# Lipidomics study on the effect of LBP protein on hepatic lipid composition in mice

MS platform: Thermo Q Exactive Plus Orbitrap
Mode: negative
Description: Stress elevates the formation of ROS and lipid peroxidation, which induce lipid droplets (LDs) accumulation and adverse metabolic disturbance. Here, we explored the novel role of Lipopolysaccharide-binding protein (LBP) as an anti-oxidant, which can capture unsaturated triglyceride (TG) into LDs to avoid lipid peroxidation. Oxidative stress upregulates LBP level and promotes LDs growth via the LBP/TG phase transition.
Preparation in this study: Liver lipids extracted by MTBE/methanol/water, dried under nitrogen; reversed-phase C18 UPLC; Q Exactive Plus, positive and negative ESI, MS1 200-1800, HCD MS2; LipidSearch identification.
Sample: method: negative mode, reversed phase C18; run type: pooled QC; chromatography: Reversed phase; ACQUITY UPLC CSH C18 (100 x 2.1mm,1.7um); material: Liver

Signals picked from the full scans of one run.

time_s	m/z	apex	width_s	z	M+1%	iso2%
510	908.4334	1.9e5	5	-	-	-
510	820.4599	1.8e5	7	-	-	-
510	1545.0620	1.5e5	7	-	-	-
510	215.0905	1.2e5	35	-	-	-
510	248.9587	1.1e5	12	-	-	-
510	229.1062	9.5e4	11	-	-	-
512	841.5161	7.6e5	5	1	39	-
512	898.4774	7.2e5	7	1	58	-
512	557.4540	4.8e5	30	1	50	-
512	784.5086	4.7e5	9	1	47	-
512	892.4605	3.5e5	7	1	41	-
512	906.5426	3.1e5	8	1	62	-
512	843.4908	2.2e5	5	-	-	-
512	966.4653	2.1e5	5	1	80	-
512	960.4488	1.6e5	7	-	-	-
512	379.2661	1.4e5	35	-	-	-
512	242.1743	1.1e5	27	-	-	-
512	266.1492	7.8e4	8	-	-	-
513	872.4624	5.4e5	5	1	46	-
513	902.5836	1.8e5	8	-	-	-
513	500.3641	1.5e5	11	-	-	-
513	210.9476	1.2e5	24	-	-	-
513	298.2448	1.0e5	21	-	-	-
514	787.5394	4.5e5	5	-	-	-
514	732.4774	3.1e5	5	-	-	-
514	1004.5027	3.1e5	5	-	-	-
514	1518.0424	2.0e5	7	1	74	-
514	230.9539	1.7e5	13	-	-	-
514	555.4386	1.3e5	13	-	-	-
514	699.4745	1.1e5	23	-	-	-
514	236.1034	1.1e5	21	-	-	-
514	213.0751	9.2e4	24	-	-	-
515	747.4912	6.2e5	7	-	-	-
515	200.1350	5.5e5	7	-	-	-
515	790.5108	5.5e5	5	1	48	49
515	1556.0799	5.4e5	4	1	100	-
515	930.4968	4.1e5	5	-	-	-
515	946.4706	2.8e5	4	-	-	-
515	200.3858	2.8e5	5	-	-	-
515	200.1408	2.6e5	10	-	-	-
515	214.9958	1.9e5	11	-	-	-
515	239.9011	1.6e5	21	-	-	-
515	200.3915	1.2e5	5	-	-	-
515	915.5224	1.0e5	5	-	-	-
517	796.5088	8.4e5	7	-	-	-
517	856.5272	8.3e5	4	-	-	-
517	241.1425	1.0e5	20	-	-	-
518	980.5127	3.6e5	9	1	62	-
518	996.4853	2.7e5	11	1	53	62
518	471.3296	1.7e5	82	-	-	-
518	733.4971	1.5e5	5	-	-	-
518	219.0855	9.2e4	8	-	-	-
520	840.5266	6.9e5	11	1	58	-
520	924.5559	3.1e5	9	-	-	-
521	212.8960	9.9e5	6	-	-	-
521	850.1094	6.1e5	9	-	-	-
522	1724.0968	3.5e5	8	-	-	-
522	851.6824	3.1e5	8	-	-	-
524	301.5393	6.2e5	8	-	-	-
524	770.5078	5.8e5	13	-	-	-
524	215.1269	3.2e5	28	-	-	-
524	1544.0635	2.8e5	15	-	-	-
524	233.1011	1.4e5	64	-	-	-
525	491.3564	1.5e5	35	-	-	-
528	219.1427	8.4e5	7	-	-	-
528	219.3935	4.9e5	5	-	-	-
528	219.1493	3.6e5	7	-	-	-
528	674.5088	2.1e5	5	-	-	-
528	219.4001	2.1e5	7	-	-	-
529	725.4938	7.8e5	12	1	30	-
529	1579.1324	7.2e5	6	-	-	-
529	377.2700	6.5e5	6	-	-	-
529	866.5427	5.4e5	6	1	57	49
529	1553.1166	3.8e5	6	1	106	-
529	224.8015	3.7e5	14	-	-	-
529	699.4743	3.4e5	6	-	-	-
529	301.5482	2.9e5	16	-	-	-
529	256.9532	2.8e5	9	-	-	-
530	687.5395	1.0e6	7	1	42	-
530	700.4873	8.9e5	11	1	33	-
530	912.5591	8.7e5	12	-	-	-
530	786.5028	8.3e5	6	1	60	-
530	760.4851	7.1e5	6	1	34	-
530	809.5128	6.6e5	6	-	-	-
530	505.3470	6.1e5	5	-	-	-
530	778.5340	6.0e5	5	-	-	-
530	555.4384	4.8e5	9	1	33	-
530	806.4924	4.4e5	13	1	50	-
530	840.5703	4.3e5	8	1	43	-
530	797.5243	3.1e5	8	-	-	-
530	798.5275	2.7e5	8	-	-	-
530	226.7992	2.3e5	12	-	-	-
530	782.5307	2.2e5	9	1	73	-
530	505.3292	1.5e5	9	-	-	-
530	271.1893	1.3e5	9	-	-	-
532	248.9714	8.2e5	15	-	-	-
532	501.4281	8.1e5	7	1	34	-
532	737.5328	8.0e5	6	-	-	-
532	675.5164	7.9e5	5	-	-	-
532	810.5227	7.2e5	7	1	53	-
532	533.4538	6.6e5	7	1	34	-
532	808.5086	6.4e5	8	-	-	-
532	700.5241	5.7e5	6	1	46	-
532	774.5003	4.8e5	9	-	-	-
532	833.5129	4.3e5	7	-	-	-
532	871.5283	3.9e5	5	-	-	-
532	783.4958	3.5e5	7	1	77	-
532	531.4385	2.3e5	8	-	-	-
532	579.4948	2.1e5	8	-	-	-
532	383.3505	1.5e5	8	-	-	-
533	208.6373	9.9e5	5	-	-	-
533	825.5612	9.4e5	7	-	-	-
533	897.5450	7.4e5	7	1	34	-
533	208.8882	6.3e5	7	-	-	-
533	934.4497	5.7e5	5	-	-	-
533	362.8730	5.5e5	5	-	-	-
533	906.6117	5.4e5	5	-	-	-
533	208.0630	4.3e5	5	-	-	-
533	1538.0882	4.2e5	5	-	-	-
533	782.4925	4.0e5	9	-	-	-
533	318.7350	2.9e5	11	-	-	-
533	869.5466	2.5e5	5	-	-	-
533	287.2208	1.5e5	23	-	-	-
533	283.2625	1.4e5	11	-	-	-
533	213.0750	1.0e5	11	-	-	-
534	823.5458	9.6e5	7	-	-	-
534	918.4796	6.2e5	5	-	-	-
534	316.7367	4.9e5	8	-	-	-
534	780.4748	2.8e5	8	-	-	-
534	1641.0848	2.4e5	5	-	-	-
534	390.8678	2.0e5	7	-	-	-
534	230.0267	1.3e5	30	-	-	-
536	732.4927	3.0e5	9	-	-	-
537	845.5303	9.4e5	4	-	-	-
537	822.5316	4.5e5	5	-	-	-
538	585.3258	5.4e5	6	-	-	-
540	827.4667	7.2e5	9	-	-	-
541	206.8957	8.7e5	9	-	-	-
541	1772.0934	7.6e5	7	1	107	59
541	953.5320	7.2e5	11	1	55	-
543	762.8847	4.9e5	7	-	-	-
545	313.0763	7.2e5	4	-	-	-
546	1552.0238	8.8e5	5	-	-	-
546	1634.1241	6.5e5	9	1	111	-
546	746.5093	5.7e5	9	-	-	-
546	726.5033	4.5e5	6	-	-	-
547	721.4977	8.7e5	5	-	-	-
547	899.5599	6.8e5	5	-	-	-
547	213.3937	5.7e5	6	-	-	-
547	720.4920	5.4e5	5	-	-	-
547	213.1489	5.1e5	6	-	-	-
547	291.0391	3.1e5	286	-	-	-
547	213.3997	2.9e5	5	-	-	-
549	699.4932	6.6e5	7	-	-	-
550	760.5079	3.5e5	16	-	-	-
551	1584.1089	5.3e5	12	1	81	-
551	1521.0608	3.3e5	19	-	-	-
552	202.6309	6.0e5	9	-	-	-
552	1619.1001	4.2e5	5	1	96	-
552	202.8820	3.5e5	8	-	-	-
552	202.6367	2.8e5	10	-	-	-
552	1629.1008	2.7e5	8	-	-	-
554	948.4889	2.4e5	8	-	-	-
555	580.4924	7.1e5	7	-	-	-
555	792.5259	5.9e5	9	1	67	-
555	233.1011	1.6e5	13	-	-	-
556	819.5425	2.3e5	12	-	-	-
558	557.4544	6.0e5	24	-	-	-
559	873.5453	7.2e5	7	1	40	-
559	207.3935	6.2e5	7	-	-	-
559	768.5513	5.8e5	8	-	-	-
559	207.1489	5.1e5	5	-	-	-
560	1496.0599	9.9e5	8	1	114	55
560	752.5200	4.3e5	7	-	-	-
560	1221.7753	3.4e5	5	1	98	-
561	793.5526	2.6e5	5	-	-	-
563	868.4621	4.6e5	5	-	-	-
563	874.4788	2.9e5	5	-	-	-
564	836.5757	9.0e5	7	1	61	-
564	318.7351	2.8e5	8	-	-	-
564	283.2624	1.0e5	8	-	-	-
565	248.9713	6.0e5	52	-	-	-
565	316.7367	5.3e5	8	-	-	-
565	778.5309	4.7e5	6	-	-	-
565	287.2207	1.3e5	51	-	-	-
567	848.5394	7.9e5	8	1	61	-
567	862.5908	5.6e5	7	1	59	-
567	1552.0272	3.8e5	4	-	-	-
567	301.5470	3.5e5	9	-	-	-
567	910.4489	3.5e5	5	-	-	-
567	303.2308	2.2e5	25	-	-	-
567	770.5273	2.0e5	5	-	-	-
567	327.2154	1.4e5	49	-	-	-
568	231.9297	8.8e5	12	-	-	-
568	1572.0910	8.7e5	7	1	92	68
568	761.5785	7.4e5	6	-	-	-
568	222.1408	6.0e5	7	-	-	-
568	221.8969	4.7e5	7	-	-	-
568	213.1428	2.4e5	7	-	-	-
570	955.5496	6.2e5	5	1	54	-
